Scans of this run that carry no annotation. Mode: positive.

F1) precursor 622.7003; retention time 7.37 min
604.2783[100.0]
605.2916[32.7]
594.2882[26.8]
576.3330[22.1]
550.2924[15.7]
407.1701[14.8]
505.2896[13.9]
586.2336[11.6]
324.1146[8.8]
237.1369[8.4]
389.2094[8.3]
577.3537[8.0]
595.3771[7.7]
560.2701[7.2]
523.2664[7.0]
302.1309[7.0]
476.3768[6.8]
225.0655[6.6]

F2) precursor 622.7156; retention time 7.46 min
604.3279[100.0]
605.2932[18.8]
576.3477[18.8]
586.2744[17.4]
407.1611[14.5]
594.3621[13.9]
550.2969[13.6]
389.1724[12.8]
505.2477[11.1]
523.2496[9.7]
578.3164[7.6]
302.1299[6.9]
587.2852[6.7]
225.0502[6.4]
237.1158[6.1]
577.2985[6.0]
324.2178[5.8]
506.2810[5.7]

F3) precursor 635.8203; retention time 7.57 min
616.2371[100.0]
618.2897[71.7]
617.2164[34.1]
588.2555[19.9]
548.1932[16.4]
619.3039[14.1]
558.2655[12.8]
505.2180[12.6]
600.3051[12.0]
564.3363[11.0]
608.2941[9.9]
590.2460[8.5]
523.2601[8.2]
559.2031[8.0]
421.2192[7.4]
251.1490[5.9]
546.1703[5.7]
601.2789[5.6]

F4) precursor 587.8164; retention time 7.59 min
501.2683[100.0]
502.2096[32.4]
570.3169[25.0]
503.2559[7.6]
571.2581[5.8]
280.1724[4.8]

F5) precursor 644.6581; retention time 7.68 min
353.1827[100.0]
318.0678[94.4]
354.1741[21.0]
292.0428[16.1]
319.0724[14.6]
372.0671[14.3]
474.2120[10.8]
456.2277[10.0]
457.1680[5.1]
373.0497[4.5]

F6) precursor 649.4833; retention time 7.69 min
318.0660[100.0]
372.0419[83.8]
373.0382[23.2]
319.0046[22.4]
630.2332[21.4]
572.1996[19.9]
360.1090[15.3]
292.0603[14.2]
374.0623[8.7]
632.2661[6.8]
574.1550[6.6]
632.0599[6.2]
631.0742[5.3]
573.1245[4.4]
631.2769[4.4]
575.1263[4.0]

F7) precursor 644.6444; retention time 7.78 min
353.1885[100.0]
318.0659[77.8]
354.1707[25.1]
292.1041[15.4]
319.0709[13.5]
456.2155[9.3]
372.0514[7.1]
474.1959[6.8]
625.0654[5.6]
559.2242[5.4]
373.0407[5.3]
457.1873[4.7]

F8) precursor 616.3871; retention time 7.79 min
597.2240[100.0]
598.2366[49.3]
530.1954[22.6]
599.2187[15.3]
529.2350[12.8]
226.0898[8.9]
531.1345[8.2]
512.1556[7.9]
540.1821[7.2]
224.0732[6.4]
587.2753[5.4]
225.0728[4.9]
558.2613[4.2]

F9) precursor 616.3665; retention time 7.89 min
531.2051[100.0]
587.2452[57.5]
597.2500[57.4]
532.1722[42.0]
598.2446[24.5]
600.2068[23.0]
557.2018[14.7]
530.1974[13.8]
599.2904[11.9]
529.2068[9.6]
588.2377[9.6]
555.0005[7.2]
540.1581[6.8]
541.1576[6.0]
559.1458[5.3]
511.1358[5.2]
580.2510[5.1]
569.1699[4.7]

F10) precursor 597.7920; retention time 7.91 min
582.2449[100.0]
564.2390[78.7]
581.2567[51.8]
578.2190[33.0]
580.1998[19.9]
546.1991[19.1]
568.2974[18.2]
479.2202[14.6]
402.1561[12.7]
410.1671[11.8]
552.2106[11.7]
563.2205[11.5]
465.1978[11.3]
349.0714[10.5]
579.0862[9.6]
367.1181[9.2]
565.2360[8.8]
451.1930[7.9]

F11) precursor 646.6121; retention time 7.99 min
318.1093[100.0]
372.0846[61.0]
360.0995[19.9]
319.0968[16.8]
373.0632[15.8]
476.2223[5.0]

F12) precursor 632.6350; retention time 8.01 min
558.2308[100.0]
556.2360[48.3]
614.2130[31.1]
604.2394[15.5]
587.2676[14.6]
557.2224[13.9]
615.1724[13.6]
616.2099[12.0]
605.2711[9.4]
586.3066[9.2]
598.2552[8.5]
576.1899[7.2]
540.3031[6.5]
562.1580[6.2]
530.2598[5.6]
547.1993[5.3]
613.1954[4.5]
588.2699[4.4]

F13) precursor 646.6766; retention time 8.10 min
318.0341[100.0]
372.0607[51.3]
319.0411[17.3]
360.0591[14.0]
373.0387[11.2]
320.0455[4.0]

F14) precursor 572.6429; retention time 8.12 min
554.2791[100.0]
536.2756[42.5]
555.2772[27.9]
514.2784[17.8]
537.2979[15.4]
544.2870[7.0]
515.3119[6.8]
519.2451[6.8]
224.1184[5.8]
518.2465[5.5]
556.2914[4.2]

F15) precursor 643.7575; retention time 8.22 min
557.2281[100.0]
558.2101[48.7]
559.2048[12.8]
556.3026[12.0]

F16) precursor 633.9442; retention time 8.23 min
604.2737[100.0]
605.2325[39.4]
614.2362[23.0]
558.2397[21.4]
534.2493[16.6]
615.2388[11.7]
616.2211[11.3]
606.2753[11.1]
556.2546[10.3]
547.2268[8.8]
548.2261[8.6]
546.1847[7.6]
574.2162[7.5]
535.2001[7.1]
559.2604[5.8]
557.1857[5.7]
586.2650[5.1]
588.2771[4.6]

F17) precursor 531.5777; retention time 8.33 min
513.1798[100.0]
208.0554[60.7]
262.0685[54.9]
350.1385[54.1]
378.0771[49.1]
367.0999[48.5]
352.1957[48.2]
325.0927[46.3]
377.1610[44.0]
395.1340[43.7]
366.1385[39.5]
209.0083[39.2]
259.0698[38.8]
514.1686[38.6]
326.1023[35.6]
362.0941[34.2]
364.1727[34.2]
392.0861[32.8]

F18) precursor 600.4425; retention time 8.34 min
582.2657[100.0]
524.2358[56.2]
531.2058[56.2]
583.2661[35.6]
532.2055[33.5]
584.2795[28.0]
541.2267[16.4]
530.1845[15.3]
525.2171[14.5]
523.2532[12.6]
542.2410[10.4]
513.1449[9.0]
395.1761[8.9]
528.1621[8.4]
500.1891[8.3]
434.1552[7.6]
488.1231[7.5]
516.2402[6.8]

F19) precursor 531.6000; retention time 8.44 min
513.1661[100.0]
394.1525[81.2]
516.1656[75.0]
380.1506[69.8]
395.1851[66.8]
208.0076[64.4]
512.2418[59.9]
325.0945[59.5]
209.0037[59.1]
498.2357[52.9]
514.1465[51.6]
365.1228[47.5]
366.0779[45.9]
352.0825[43.5]
287.1345[42.6]
224.1104[40.2]
378.1640[38.6]
404.0884[38.2]

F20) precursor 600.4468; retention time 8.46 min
513.2515[100.0]
514.2327[56.2]
582.2356[46.9]
524.2421[34.8]
570.2716[33.0]
583.2045[25.3]
530.1910[22.3]
531.1803[20.7]
571.2487[20.5]
515.2240[20.5]
528.2007[19.0]
540.1743[17.5]
532.2033[14.4]
529.1533[14.1]
542.2136[13.6]
534.2177[13.0]
522.2834[12.8]
541.2377[12.3]

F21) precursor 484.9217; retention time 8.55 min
315.2375[100.0]
313.2921[41.6]
316.2214[17.2]
171.0375[14.9]
270.0612[12.3]
314.2458[10.7]
467.2673[7.3]
284.0845[5.6]

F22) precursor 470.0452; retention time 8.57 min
299.2487[100.0]
301.2344[24.0]
300.2604[22.2]
270.0968[21.8]
171.0278[12.9]
453.2943[10.5]
283.2424[4.8]

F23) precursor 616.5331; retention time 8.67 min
540.2311[100.0]
541.2084[31.2]
598.2056[15.5]
542.2144[6.6]
599.2609[5.1]

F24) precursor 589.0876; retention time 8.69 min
571.0325[100.0]
572.0280[31.4]
511.0548[20.3]
529.0109[13.4]
561.0778[13.2]
530.0129[12.5]
468.9702[9.2]
512.0783[8.4]
286.9983[7.9]
557.0405[6.1]
501.2256[5.8]
312.9860[5.6]
288.0260[5.1]
469.9748[4.9]
326.9694[4.8]
562.0354[4.6]
246.9799[4.6]

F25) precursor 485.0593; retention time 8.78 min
315.2621[100.0]
313.3024[22.7]
467.3516[17.1]
284.0706[15.9]
316.2506[13.9]
171.0781[11.3]
297.2500[7.8]
468.3621[5.2]
314.2415[4.8]
202.1671[4.7]

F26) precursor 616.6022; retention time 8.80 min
540.2363[100.0]
541.2155[37.2]
598.2465[25.5]
531.2084[17.8]
599.2296[10.5]
542.2468[9.4]
530.2224[9.4]
597.2240[9.0]
347.1664[6.9]
529.1503[6.6]
548.1588[5.3]
570.2385[4.9]
510.1919[4.1]
580.2600[4.1]
600.2445[4.1]

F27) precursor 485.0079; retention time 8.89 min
313.2491[100.0]
315.2602[46.3]
284.1163[17.2]
314.2498[15.1]
171.0153[15.0]
467.3576[9.6]
316.2711[6.2]
468.3327[6.1]

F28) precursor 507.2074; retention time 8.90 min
488.2901[100.0]
487.3202[59.2]
490.2899[53.3]
489.2813[53.2]
491.3044[25.6]
278.0670[25.5]
446.2751[21.1]
193.0461[15.2]
448.2624[11.6]
470.2825[11.3]
260.9993[6.1]
449.2595[5.3]
335.2591[5.3]
445.2837[4.9]
447.2645[4.6]
469.2633[4.5]

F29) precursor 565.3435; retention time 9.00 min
359.0201[100.0]
400.1084[84.0]
547.1673[83.0]
243.0147[71.4]
411.1245[66.0]
429.1367[62.2]
386.0959[60.3]
428.1066[53.8]
398.1410[52.5]
548.1361[48.7]
296.0305[46.6]
399.0779[43.9]
414.0753[41.8]
401.1188[41.5]
244.0123[41.5]
242.0034[37.9]
415.0889[37.1]
430.1673[35.7]

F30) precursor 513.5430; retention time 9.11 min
495.1765[100.0]
366.1190[75.8]
496.2195[66.7]
367.1745[60.8]
325.1138[56.7]
209.0502[55.7]
210.0596[55.0]
365.0961[53.0]
480.1588[50.6]
364.1518[50.4]
352.1346[49.1]
208.0467[44.1]
395.1891[40.3]
354.1988[38.3]
278.1169[37.0]
262.1023[36.5]
326.1629[36.4]
350.1553[36.1]

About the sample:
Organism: Fungi
Instrument: amaZon X
Preparation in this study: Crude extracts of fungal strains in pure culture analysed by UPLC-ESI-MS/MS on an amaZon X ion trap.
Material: crude extract of pure fungal culture
Method: UPLC-ESI-MS/MS, amaZon X
Setting: root endosphere isolate
Study: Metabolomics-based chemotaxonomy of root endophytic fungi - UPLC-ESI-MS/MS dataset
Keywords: Endophytes, Fungi
